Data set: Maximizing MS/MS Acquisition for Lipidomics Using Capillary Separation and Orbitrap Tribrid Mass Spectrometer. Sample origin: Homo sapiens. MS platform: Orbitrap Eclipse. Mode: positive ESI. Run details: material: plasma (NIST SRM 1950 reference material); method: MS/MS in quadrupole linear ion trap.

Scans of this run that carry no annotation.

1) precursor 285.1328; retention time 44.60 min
MAJOR, over 50%:
54.9300 / 57.0120 / 98.9950 / 142.0990 / 143.0080 / 144.0580 / 268.8200
MODERATE, 10 to 50%:
83.0381 / 89.0260 / 95.0750 / 123.0880 / 161.0280 / 225.0490 / 243.0311

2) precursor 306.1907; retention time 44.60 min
MAJOR, over 50%:
99.0100
MODERATE, 10 to 50%:
54.9560 / 73.0571 / 161.0030 / 264.0751
MINOR, up to 10%:
57.0031 / 70.9830 / 112.9900 / 164.0711 / 168.0530 / 200.1731 / 219.1390 / 246.1851 / 288.2140

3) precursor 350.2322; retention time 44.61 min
MAJOR, over 50%:
74.0610 / 171.0920 / 252.0750 / 294.2140
MODERATE, 10 to 50%:
56.9680 / 99.1060 / 133.0020 / 143.0851 / 146.9941 / 161.0670 / 163.9380 / 206.1580 / 229.9471 / 234.1420

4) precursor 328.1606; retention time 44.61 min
MAJOR, over 50%:
221.0481 / 239.0370
MODERATE, 10 to 50%:
56.9980 / 73.0340 / 99.0300 / 225.0740
MINOR, up to 10%:
91.1170 / 97.0461 / 154.0560 / 226.9200 / 229.0621 / 233.2060 / 233.8611 / 238.2480

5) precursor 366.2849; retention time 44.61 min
MAJOR, over 50%:
56.9380 / 87.9950 / 101.0491
MODERATE, 10 to 50%:
58.9070 / 69.0851 / 71.0510 / 81.0881 / 95.0581 / 97.0780 / 102.0701 / 111.0710 / 331.2310 / 348.0981 / 349.3600

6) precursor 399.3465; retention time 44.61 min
MAJOR, over 50%:
57.0101 / 88.0591 / 249.1051 / 267.2130 / 277.1620 / 372.8110
MODERATE, 10 to 50%:
71.0780 / 101.0740 / 111.0190 / 128.9561 / 147.0380 / 239.1140 / 356.9630 / 358.7280

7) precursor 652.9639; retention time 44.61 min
MAJOR, over 50%:
511.9240 / 554.0220
MODERATE, 10 to 50%:
357.7841 / 384.8110 / 385.7580 / 427.7531 / 442.7831 / 470.0070 / 526.9180 / 586.0101
MINOR, up to 10%:
401.3850 / 468.8921 / 484.8230 / 558.9091

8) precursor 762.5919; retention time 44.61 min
MAJOR, over 50%:
184.0540
MODERATE, 10 to 50%:
185.0910
MINOR, up to 10%:
86.0160 / 100.1160 / 125.0530 / 186.0020 / 579.4880

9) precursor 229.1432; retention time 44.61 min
MAJOR, over 50%:
100.0920
MODERATE, 10 to 50%:
54.9520 / 69.0490 / 95.0360 / 114.0451 / 151.0790
MINOR, up to 10%:
56.9860 / 82.9740 / 104.9840 / 108.0121 / 115.0510 / 123.0930 / 147.0810 / 173.1051

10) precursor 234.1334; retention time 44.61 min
MAJOR, over 50%:
111.0991 / 154.9720 / 173.0250 / 217.0421
MODERATE, 10 to 50%:
44.9480 / 54.9520 / 101.0851 / 129.0591 / 178.0060 / 199.1270 / 206.1520
MINOR, up to 10%:
57.0050 / 82.9160 / 99.0250

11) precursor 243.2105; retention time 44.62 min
MAJOR, over 50%:
54.9990 / 57.0500 / 95.0760 / 102.0490 / 113.1040 / 135.0291 / 147.0720 / 161.1620 / 187.1041
MODERATE, 10 to 50%:
107.1080 / 118.9570 / 120.9870 / 133.0990 / 149.1810

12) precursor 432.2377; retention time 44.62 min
MAJOR, over 50%:
119.0520
MODERATE, 10 to 50%:
135.0940
MINOR, up to 10%:
57.0231 / 68.9990 / 85.0940 / 99.0300 / 102.0150 / 129.0600 / 133.1061 / 147.0461 / 159.0351 / 281.1490 / 359.9781 / 415.3530

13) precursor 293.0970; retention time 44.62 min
MAJOR, over 50%:
101.0721 / 123.0110
MODERATE, 10 to 50%:
149.0420 / 197.1590
MINOR, up to 10%:
56.9081 / 58.9411 / 95.0350 / 109.0191 / 153.1150 / 177.1190 / 187.0890 / 233.0410 / 237.0371 / 275.1731

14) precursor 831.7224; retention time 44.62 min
MAJOR, over 50%:
151.0900 / 415.3141
MODERATE, 10 to 50%:
135.0431 / 148.9660 / 175.0510 / 177.0121 / 184.0561 / 191.0891 / 205.0540 / 400.4340 / 401.3810 / 571.4410 / 572.5520 / 648.5860

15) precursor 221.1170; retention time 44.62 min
MAJOR, over 50%:
72.9941 / 91.0031
MODERATE, 10 to 50%:
73.9950 / 92.0920
MINOR, up to 10%:
56.9530 / 75.0580 / 87.0100 / 88.0480 / 95.0511 / 110.0100 / 165.9711 / 176.0760 / 180.0421 / 194.0630

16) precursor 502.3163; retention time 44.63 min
MAJOR, over 50%:
88.0170
MODERATE, 10 to 50%:
74.0270 / 119.0210
MINOR, up to 10%:
86.0571 / 102.0340 / 109.1480 / 135.0321 / 159.0390 / 163.0450 / 308.2431 / 308.6871 / 315.3321 / 358.9710 / 415.3820

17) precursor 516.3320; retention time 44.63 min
MAJOR, over 50%:
103.0150 / 225.0471 / 239.0670
MODERATE, 10 to 50%:
72.8890 / 85.0700 / 118.9800 / 120.0040 / 123.1421 / 166.0820 / 221.1091 / 285.0871 / 355.2641 / 461.2960 / 500.3830

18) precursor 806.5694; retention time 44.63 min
MAJOR, over 50%:
184.0201
MODERATE, 10 to 50%:
623.5060
MINOR, up to 10%:
86.0510 / 146.9781 / 496.1480 / 535.5671 / 601.5350 / 624.0301 / 747.4371

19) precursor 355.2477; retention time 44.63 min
MAJOR, over 50%:
72.9181 / 91.0831 / 285.0171
MODERATE, 10 to 50%:
56.9500 / 249.1440 / 267.1310 / 268.8661 / 277.0830
MINOR, up to 10%:
95.0820 / 147.0940 / 149.0300 / 165.0660 / 221.0291 / 231.1400

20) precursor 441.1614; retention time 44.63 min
MAJOR, over 50%:
99.0601
MODERATE, 10 to 50%:
181.0630 / 352.1300 / 356.8181
MINOR, up to 10%:
57.0090 / 81.0940 / 95.0520 / 102.1150 / 135.0311 / 153.0901 / 159.0190 / 351.7900 / 356.2920 / 381.2161

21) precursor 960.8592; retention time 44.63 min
MAJOR, over 50%:
85.0981 / 100.0030 / 369.1570 / 505.2371 / 605.8381 / 645.4830 / 673.5400
MODERATE, 10 to 50%:
146.9470 / 272.9140 / 401.2490 / 659.4590 / 740.1520 / 806.4221 / 875.8840

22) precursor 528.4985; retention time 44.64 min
MAJOR, over 50%:
102.1001 / 184.0721
MODERATE, 10 to 50%:
103.0650 / 104.1220
MINOR, up to 10%:
59.9630 / 85.0370 / 86.0730 / 89.0021 / 94.9770 / 184.9470 / 445.9171 / 487.0590 / 511.2090 / 511.5390

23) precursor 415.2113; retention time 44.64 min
MAJOR, over 50%:
120.0881
MODERATE, 10 to 50%:
128.9970 / 202.1210 / 345.9861
MINOR, up to 10%:
71.0331 / 72.9560 / 74.0791 / 81.0540 / 85.0930 / 91.0820 / 111.0441 / 123.0020 / 151.0251 / 398.0701

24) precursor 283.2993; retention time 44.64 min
MAJOR, over 50%:
142.0141
MODERATE, 10 to 50%:
54.9841 / 88.0581
MINOR, up to 10%:
56.9740 / 69.0480

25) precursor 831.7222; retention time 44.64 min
MAJOR, over 50%:
400.4050 / 570.5770 / 571.6060
MODERATE, 10 to 50%:
135.0210 / 175.1201 / 184.1221 / 299.0860 / 524.5090 / 564.4440 / 647.4540
MINOR, up to 10%:
150.9641 / 300.2720 / 523.5370 / 549.3730

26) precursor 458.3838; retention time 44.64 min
MAJOR, over 50%:
127.1001
MODERATE, 10 to 50%:
71.0791 / 74.1081 / 102.1100 / 109.0860 / 122.9980 / 139.1841 / 153.0780 / 181.1310 / 185.1291 / 199.1160 / 203.1221 / 308.2720 / 308.6770

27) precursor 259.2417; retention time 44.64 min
MAJOR, over 50%:
56.9810 / 95.0600 / 101.1031 / 119.0890 / 122.9630 / 133.0350 / 147.0891 / 174.9971
MODERATE, 10 to 50%:
82.9490 / 105.0320 / 109.0811 / 111.0950 / 129.0150 / 189.1161

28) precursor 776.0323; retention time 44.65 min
MAJOR, over 50%:
426.7850 / 468.9040 / 510.9781 / 514.9000 / 579.0310 / 716.0660
MODERATE, 10 to 50%:
315.2761 / 316.3260 / 384.8960 / 441.8430 / 483.8070 / 542.9080 / 591.8990 / 606.0380

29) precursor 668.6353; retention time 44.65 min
MAJOR, over 50%:
369.3980 / 370.3560
MODERATE, 10 to 50%:
135.1640 / 147.0230 / 160.9990
MINOR, up to 10%:
81.0880 / 94.9910 / 109.0960 / 148.1460 / 162.1230 / 175.1061 / 219.2431 / 243.1411 / 260.2171

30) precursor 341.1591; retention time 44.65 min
MAJOR, over 50%:
73.0161 / 91.0711 / 99.0400
MODERATE, 10 to 50%:
56.9691 / 324.9840
MINOR, up to 10%:
68.9980 / 71.0740 / 74.9830 / 81.0730 / 83.0770 / 85.1190 / 97.1091 / 123.1471 / 285.1890

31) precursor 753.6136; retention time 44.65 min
MAJOR, over 50%:
184.0441
MODERATE, 10 to 50%:
184.9900 / 186.0181
MINOR, up to 10%:
86.0170 / 124.9480 / 570.4540 / 570.9570 / 575.6030

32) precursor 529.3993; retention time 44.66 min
MAJOR, over 50%:
102.1040 / 104.1001 / 184.0370
MODERATE, 10 to 50%:
511.4950
MINOR, up to 10%:
59.9710 / 74.0250 / 84.9751 / 147.1490 / 186.0051 / 240.2150 / 346.4021 / 411.1570 / 452.7320 / 511.0290

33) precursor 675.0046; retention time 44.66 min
MAJOR, over 50%:
380.7760 / 422.9200 / 464.9420 / 506.8820 / 549.0050
MODERATE, 10 to 50%:
352.9510 / 367.2980 / 396.0160 / 437.8060 / 438.7081 / 522.0820 / 572.1790 / 631.0760 / 672.6880

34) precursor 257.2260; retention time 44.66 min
MAJOR, over 50%:
56.9930 / 71.0751 / 146.9890 / 149.0370
MODERATE, 10 to 50%:
54.9441 / 81.0650 / 109.0510 / 121.1220 / 133.0240 / 135.1240 / 161.1010 / 183.0381 / 200.9910 / 211.0300

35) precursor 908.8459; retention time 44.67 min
MAJOR, over 50%:
606.4720 / 607.5621 / 608.6240 / 908.8571
MODERATE, 10 to 50%:
102.0841 / 580.5510 / 581.5911 / 603.7380 / 604.5100 / 605.5090 / 609.6300 / 626.5640 / 634.5960 / 635.6130

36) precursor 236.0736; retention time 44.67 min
MAJOR, over 50%:
141.0030 / 219.0650
MODERATE, 10 to 50%:
56.9681 / 58.0190 / 95.0230 / 104.0431 / 104.9270 / 179.1640 / 180.0400
MINOR, up to 10%:
55.9490 / 77.0730 / 158.9890 / 171.0520 / 218.1000

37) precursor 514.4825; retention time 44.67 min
MAJOR, over 50%:
356.8030 / 384.8040
MODERATE, 10 to 50%:
100.1170 / 102.0870 / 398.7460 / 399.3081 / 426.8820 / 451.1930
MINOR, up to 10%:
71.0120 / 326.0840 / 402.6900 / 430.6530 / 458.2220 / 479.4280

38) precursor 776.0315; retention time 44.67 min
MAJOR, over 50%:
470.8920 / 512.8270 / 516.8580 / 544.8910 / 718.0100
MODERATE, 10 to 50%:
358.7270 / 386.7791 / 401.8770 / 428.8951 / 443.8070 / 485.9130 / 580.7440 / 581.0480 / 607.8790

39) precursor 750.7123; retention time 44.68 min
MAJOR, over 50%:
88.1040
MODERATE, 10 to 50%:
361.3490 / 626.6760
MINOR, up to 10%:
68.9740 / 100.0940 / 120.9541 / 147.0190 / 175.0420 / 184.0290 / 390.2470 / 477.2710 / 547.5630 / 627.1111 / 650.6330

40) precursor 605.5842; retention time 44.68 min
MAJOR, over 50%:
81.0701 / 83.0731 / 95.1240 / 109.1240
MODERATE, 10 to 50%:
67.0321 / 69.0490 / 71.0581 / 85.0770 / 111.1320 / 121.1070 / 123.1121 / 135.0480 / 265.1901 / 267.2300

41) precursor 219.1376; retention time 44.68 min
MAJOR, over 50%:
100.0950
MODERATE, 10 to 50%:
111.1020 / 112.0560 / 155.0010 / 155.9180 / 173.9850
MINOR, up to 10%:
54.9160 / 56.0181 / 83.0501 / 84.0350 / 101.0330 / 128.9471 / 129.9171 / 173.0221

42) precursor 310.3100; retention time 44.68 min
MAJOR, over 50%:
101.0611
MODERATE, 10 to 50%:
56.9100 / 59.0210 / 69.0090 / 83.0280 / 97.1211 / 122.9900 / 265.0540
MINOR, up to 10%:
54.9390 / 128.1121 / 135.1390 / 149.1280 / 167.0801 / 250.0201

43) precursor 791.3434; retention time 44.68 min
MAJOR, over 50%:
184.0940 / 315.3820
MODERATE, 10 to 50%:
141.9660 / 314.3740 / 775.3900
MINOR, up to 10%:
249.0590 / 313.9910 / 354.2310 / 384.0051 / 519.4290 / 576.0370 / 651.5410 / 701.6750 / 733.6551

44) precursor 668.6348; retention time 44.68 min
MAJOR, over 50%:
370.3240 / 371.4410
MODERATE, 10 to 50%:
82.9871 / 97.0820 / 147.0790 / 175.0081 / 369.3340 / 397.3040 / 447.7701 / 523.4020
MINOR, up to 10%:
161.1680 / 313.3170 / 372.4430 / 425.2120

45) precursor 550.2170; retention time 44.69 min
MAJOR, over 50%:
384.8600 / 426.8581
MODERATE, 10 to 50%:
356.7350 / 468.9090 / 510.8180
MINOR, up to 10%:
221.1370 / 223.0190 / 227.0590 / 238.9121 / 240.0920 / 241.0220 / 241.9701 / 372.1701 / 383.7340

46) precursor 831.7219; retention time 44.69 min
MAJOR, over 50%:
184.0580 / 650.6330
MODERATE, 10 to 50%:
146.8670 / 151.1100 / 152.0240 / 188.1240 / 191.2060 / 415.4850 / 416.4230 / 552.0150 / 774.5300
MINOR, up to 10%:
97.1290 / 417.2450 / 628.6021

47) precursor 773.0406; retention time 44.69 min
MAJOR, over 50%:
183.9371 / 221.0570 / 225.0030 / 239.0010 / 507.9930
MODERATE, 10 to 50%:
166.9420 / 223.1660 / 240.2570 / 294.9700 / 299.1340 / 300.0480 / 465.9380 / 511.8571 / 540.0090

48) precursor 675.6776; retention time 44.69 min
MAJOR, over 50%:
369.4190
MODERATE, 10 to 50%:
147.1010 / 161.0280 / 383.7560 / 425.8420 / 467.9301 / 509.9450 / 551.9510
MINOR, up to 10%:
135.1391 / 184.1110 / 398.8920 / 440.7390 / 482.7761 / 524.8771

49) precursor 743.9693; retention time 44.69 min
MAJOR, over 50%:
511.8630 / 538.9581 / 620.8300
MODERATE, 10 to 50%:
184.2080 / 384.7690 / 427.7520 / 454.9861 / 469.6870 / 483.6870 / 496.8750 / 526.1050 / 539.3470 / 578.7250 / 621.3060

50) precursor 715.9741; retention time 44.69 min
MAJOR, over 50%:
384.6541 / 426.8320 / 468.8930 / 510.9261 / 514.8190 / 578.9770 / 606.0070
MODERATE, 10 to 50%:
356.8130 / 399.7540 / 441.7340 / 483.7800 / 563.9430 / 564.7660 / 591.8830

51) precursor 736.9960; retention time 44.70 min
MAJOR, over 50%:
88.1100 / 511.0100 / 552.9290 / 619.8150 / 658.7880 / 659.2660
MODERATE, 10 to 50%:
384.7630 / 399.8110 / 426.9730 / 468.8760 / 510.5880 / 525.8870 / 537.9880 / 585.2311

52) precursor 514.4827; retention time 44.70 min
MAJOR, over 50%:
88.0861
MODERATE, 10 to 50%:
89.0920
MINOR, up to 10%:
100.1381 / 102.1290 / 202.1601 / 326.1781 / 357.6920 / 358.0010 / 385.1270 / 385.7010 / 399.4430 / 400.0470 / 403.1691 / 455.1571

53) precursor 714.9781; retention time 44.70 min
MAJOR, over 50%:
383.6971 / 425.9181 / 509.9250
MODERATE, 10 to 50%:
121.0280 / 440.8311 / 467.0260 / 467.9481 / 482.7910 / 513.7681 / 541.8900 / 564.0170 / 577.9230 / 591.0330 / 605.0380

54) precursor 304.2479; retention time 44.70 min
MAJOR, over 50%:
111.0291
MODERATE, 10 to 50%:
69.0010 / 113.0510
MINOR, up to 10%:
54.9180 / 56.9900 / 71.0281 / 72.9810 / 80.9060 / 82.9440 / 88.0361 / 99.0630 / 101.0211 / 135.1150 / 199.0960

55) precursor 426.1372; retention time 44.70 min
MAJOR, over 50%:
355.7530
MODERATE, 10 to 50%:
101.0300 / 228.9420 / 270.9840 / 383.7400 / 384.2251
MINOR, up to 10%:
83.0610 / 85.1100 / 100.0771 / 155.0120 / 354.6740 / 356.6800 / 357.9090 / 370.0270

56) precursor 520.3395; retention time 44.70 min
MAJOR, over 50%:
104.0731 / 184.0830
MODERATE, 10 to 50%:
88.1130 / 158.9431 / 383.1080 / 502.0890 / 502.5381
MINOR, up to 10%:
85.0471 / 86.0691 / 149.0250 / 160.9670 / 224.1001 / 299.2170 / 300.0850

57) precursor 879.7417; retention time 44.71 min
MAJOR, over 50%:
578.6100 / 580.6270 / 606.6390
MODERATE, 10 to 50%:
95.0930 / 577.6240 / 579.6021 / 605.6400
MINOR, up to 10%:
81.1111 / 83.0780 / 97.0770 / 109.0920 / 265.2650 / 551.5211 / 552.5790

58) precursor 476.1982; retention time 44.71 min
MAJOR, over 50%:
142.0870
MODERATE, 10 to 50%:
88.1050 / 149.0840 / 223.1911 / 223.9920 / 226.1080 / 227.0310 / 239.0600 / 240.0990 / 241.1450 / 298.2770 / 299.9860 / 301.8700 / 372.1870

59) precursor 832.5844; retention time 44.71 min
MAJOR, over 50%:
151.1270 / 184.0480 / 649.6210
MODERATE, 10 to 50%:
86.0920 / 146.8550 / 151.9511 / 221.1250 / 239.1670 / 354.9400 / 415.2241 / 416.4041 / 627.6440
MINOR, up to 10%:
299.1040 / 773.3810

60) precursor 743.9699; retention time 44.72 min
MAJOR, over 50%:
539.8870 / 621.8821
MODERATE, 10 to 50%:
184.1470 / 400.7990 / 413.8290 / 428.9141 / 455.8220 / 470.7590 / 497.8250 / 511.8140 / 512.1910 / 512.8740 / 526.8801 / 538.8900

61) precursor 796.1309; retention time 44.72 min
MAJOR, over 50%:
184.0000
MODERATE, 10 to 50%:
185.1280 / 356.8961 / 384.7990 / 487.6670 / 525.9330 / 553.0140 / 615.8520
MINOR, up to 10%:
399.7630 / 468.8670 / 510.9090 / 584.6830 / 625.8770 / 634.9950

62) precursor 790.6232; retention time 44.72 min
MAJOR, over 50%:
184.0880
MODERATE, 10 to 50%:
142.0411 / 184.9930
MINOR, up to 10%:
70.9271 / 86.0790 / 88.0181 / 186.1080 / 187.1580 / 255.1681 / 449.3860 / 519.7601 / 649.5830 / 670.9431 / 731.5050

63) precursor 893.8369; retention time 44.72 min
MAJOR, over 50%:
338.9920 / 339.9450 / 592.3450 / 594.7141 / 625.4921 / 749.4431 / 846.8431
MODERATE, 10 to 50%:
184.1520 / 339.3070 / 355.0480 / 591.2610 / 603.6040 / 613.5961 / 808.8210

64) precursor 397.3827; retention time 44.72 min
MAJOR, over 50%:
147.0711 / 161.0940 / 355.8321 / 369.7990
MODERATE, 10 to 50%:
56.9671 / 81.1010 / 95.1021 / 109.1240 / 135.0870 / 175.0910 / 189.2281 / 203.2080 / 315.3060 / 369.3570

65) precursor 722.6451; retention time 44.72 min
MAJOR, over 50%:
74.0820
MODERATE, 10 to 50%:
146.8091 / 184.1311 / 258.9760 / 283.2200 / 551.1201 / 594.1790 / 598.5891 / 704.6230
MINOR, up to 10%:
428.3150 / 495.3330 / 576.5461 / 646.2980 / 663.6220

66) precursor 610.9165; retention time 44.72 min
MAJOR, over 50%:
355.0510 / 356.1360
MODERATE, 10 to 50%:
91.0110 / 221.0761 / 257.2891 / 284.8380 / 285.3091 / 285.9930 / 298.9690 / 384.7701 / 490.1380 / 510.8200 / 511.1310 / 514.8571

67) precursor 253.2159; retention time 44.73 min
MAJOR, over 50%:
57.0280 / 98.9940 / 141.0580 / 197.0271
MODERATE, 10 to 50%:
68.9530 / 83.0480 / 85.0380 / 95.1271 / 96.9990 / 109.1141 / 123.0370 / 137.0611 / 150.9771 / 179.1111

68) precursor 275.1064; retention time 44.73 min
MAJOR, over 50%:
105.0231
MODERATE, 10 to 50%:
57.0290 / 71.0640 / 95.0201 / 107.0931 / 109.0570 / 121.1120 / 123.0581 / 134.9070 / 151.1470 / 165.1470 / 177.0340 / 197.0070 / 257.1770

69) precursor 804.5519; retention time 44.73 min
MAJOR, over 50%:
621.5751 / 745.5330
MODERATE, 10 to 50%:
86.1100 / 146.9430 / 184.0740 / 551.3860 / 599.4490 / 607.4240
MINOR, up to 10%:
123.1371 / 142.0690 / 355.0960 / 420.1140 / 495.2471 / 608.8320

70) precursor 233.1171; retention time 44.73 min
MAJOR, over 50%:
56.9831 / 177.1111
MODERATE, 10 to 50%:
58.9070 / 68.9590 / 80.9930 / 104.9601 / 119.1510 / 120.9571 / 135.0670 / 159.0481 / 163.0291 / 177.9680 / 187.0400 / 190.8760

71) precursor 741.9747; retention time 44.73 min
MAJOR, over 50%:
509.8620 / 536.9910 / 619.0110
MODERATE, 10 to 50%:
183.9550 / 382.6660 / 410.4960 / 410.9380 / 426.0770 / 433.3110 / 452.8710 / 467.7671 / 481.9081 / 494.8390 / 700.2550

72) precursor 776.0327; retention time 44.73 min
MAJOR, over 50%:
429.8440 / 546.0551 / 567.0300 / 581.8890 / 608.8840 / 718.9951
MODERATE, 10 to 50%:
292.1681 / 386.8730 / 442.6601 / 443.7510 / 455.7840 / 486.8240 / 645.5450 / 743.5910

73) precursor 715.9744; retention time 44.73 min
MAJOR, over 50%:
427.9011 / 469.9241 / 511.8300
MODERATE, 10 to 50%:
384.6711 / 385.9090 / 400.7470 / 426.8130 / 468.9260 / 484.6880 / 515.9460 / 543.7451 / 564.7380 / 579.9150 / 606.8981

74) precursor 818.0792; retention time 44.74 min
MAJOR, over 50%:
184.0120
MODERATE, 10 to 50%:
185.2090 / 359.1970 / 442.8730 / 497.9620 / 526.3010 / 553.0551 / 645.8990 / 758.0120
MINOR, up to 10%:
291.1450 / 371.1330 / 539.6060 / 552.1880 / 616.9880

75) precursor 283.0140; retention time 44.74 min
MAJOR, over 50%:
142.1391
MODERATE, 10 to 50%:
54.8941
MINOR, up to 10%:
56.9580 / 69.0020 / 71.0781 / 83.0601 / 97.1151

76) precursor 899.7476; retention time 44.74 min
MAJOR, over 50%:
600.4800 / 601.5570 / 602.6030
MODERATE, 10 to 50%:
80.9991 / 107.1471 / 121.0330 / 135.1310 / 261.1510 / 265.1120 / 339.3860 / 578.5250 / 599.4161 / 626.5750 / 792.7850

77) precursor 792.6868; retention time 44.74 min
MAJOR, over 50%:
184.0880
MODERATE, 10 to 50%:
314.3210 / 315.2810 / 792.6830
MINOR, up to 10%:
125.0951 / 142.0230 / 264.3310 / 285.0121 / 314.6680 / 521.3840 / 547.4870 / 549.6021 / 651.5710 / 775.2881

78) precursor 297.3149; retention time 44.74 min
MAJOR, over 50%:
227.0110
MODERATE, 10 to 50%:
56.9860 / 69.0280 / 71.0411 / 72.9980 / 80.9981 / 83.0730 / 91.0500 / 93.1291 / 97.0710 / 225.0080 / 226.0390 / 229.1171 / 283.0251

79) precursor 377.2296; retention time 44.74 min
MAJOR, over 50%:
102.0620
MODERATE, 10 to 50%:
336.3030
MINOR, up to 10%:
56.9240 / 59.9770 / 71.0460 / 86.9010 / 88.0551 / 121.0910 / 135.1400 / 179.1020 / 274.2020 / 318.0651 / 335.1841 / 361.0170

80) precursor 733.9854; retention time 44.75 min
MAJOR, over 50%:
184.0790
MODERATE, 10 to 50%:
74.0600 / 185.1190 / 385.0420 / 423.7161 / 426.8210 / 510.4060 / 510.7271 / 512.8611 / 514.8411 / 538.7941 / 551.1161 / 613.8611 / 654.6720

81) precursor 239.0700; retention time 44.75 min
MAJOR, over 50%:
44.9650 / 89.0220 / 91.0051 / 105.0871 / 221.0661
MODERATE, 10 to 50%:
57.0161 / 59.0431 / 73.0240 / 83.0750 / 95.0540 / 97.0850 / 179.0971 / 193.0501 / 210.9230

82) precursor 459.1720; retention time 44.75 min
MAJOR, over 50%:
158.9460 / 222.1650 / 224.9620 / 226.0340 / 238.9630 / 240.0940 / 299.9041 / 383.3370
MODERATE, 10 to 50%:
91.1240 / 119.0510 / 148.8860 / 150.0111 / 166.9660 / 221.1790

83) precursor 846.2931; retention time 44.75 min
MAJOR, over 50%:
149.0680 / 184.2101 / 225.0180 / 239.2220 / 299.0440
MODERATE, 10 to 50%:
81.1171 / 166.9901 / 221.0431 / 295.1651 / 549.3320 / 549.7070 / 569.9950 / 643.4470 / 676.5550

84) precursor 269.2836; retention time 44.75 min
MAJOR, over 50%:
99.0171
MODERATE, 10 to 50%:
55.0221 / 56.9841
MINOR, up to 10%:
69.0490 / 71.0750 / 80.9640 / 83.0790 / 85.0910 / 95.1320 / 97.1300 / 134.9770 / 195.1210 / 209.0570 / 213.1290

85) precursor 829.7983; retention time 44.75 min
MAJOR, over 50%:
570.6080
MODERATE, 10 to 50%:
184.0690 / 523.4730
MINOR, up to 10%:
80.9911 / 95.1240 / 97.0650 / 109.1461 / 225.2621 / 272.3300 / 299.2080 / 523.9200 / 570.2380 / 571.1281 / 646.4520

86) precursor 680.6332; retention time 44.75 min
MAJOR, over 50%:
312.3711 / 495.3010 / 551.4700 / 607.3441
MODERATE, 10 to 50%:
388.7870 / 430.9920 / 472.9141 / 514.8150 / 551.1541 / 556.9830 / 662.5211 / 662.8860 / 663.4120
MINOR, up to 10%:
403.8130

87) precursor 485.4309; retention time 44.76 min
MAJOR, over 50%:
59.0141
MODERATE, 10 to 50%:
102.1070 / 201.9910 / 284.3080 / 357.9370 / 401.9191 / 429.4911
MINOR, up to 10%:
81.0940 / 101.0460 / 123.1480 / 285.0601 / 357.4250 / 374.1410 / 385.2910

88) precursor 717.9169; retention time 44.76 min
MAJOR, over 50%:
386.7930 / 512.8290
MODERATE, 10 to 50%:
183.9790 / 356.7480 / 400.7910 / 426.7360 / 428.7440 / 470.7790 / 471.1120 / 498.8450 / 523.9580 / 553.0170 / 565.8781 / 607.9590

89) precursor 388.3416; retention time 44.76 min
MAJOR, over 50%:
111.0490 / 128.9960 / 147.0271
MODERATE, 10 to 50%:
56.9810 / 71.0130 / 101.0471 / 284.9260 / 355.0500
MINOR, up to 10%:
89.0980 / 91.0190 / 102.1330 / 227.8901 / 299.1201 / 300.1511

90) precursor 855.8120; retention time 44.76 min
MAJOR, over 50%:
553.5291 / 581.6251 / 582.5980
MODERATE, 10 to 50%:
552.4490 / 554.5060 / 580.6630 / 599.4360
MINOR, up to 10%:
81.0160 / 85.0321 / 109.0910 / 111.0721 / 184.0390 / 551.5950 / 579.5870

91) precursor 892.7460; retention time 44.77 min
MAJOR, over 50%:
339.0911 / 593.5460
MODERATE, 10 to 50%:
95.0571 / 183.9430 / 341.1060 / 354.8200 / 355.1330 / 577.4370 / 591.3411 / 605.5121 / 619.5881 / 624.4941 / 748.4290
MINOR, up to 10%:
579.7410
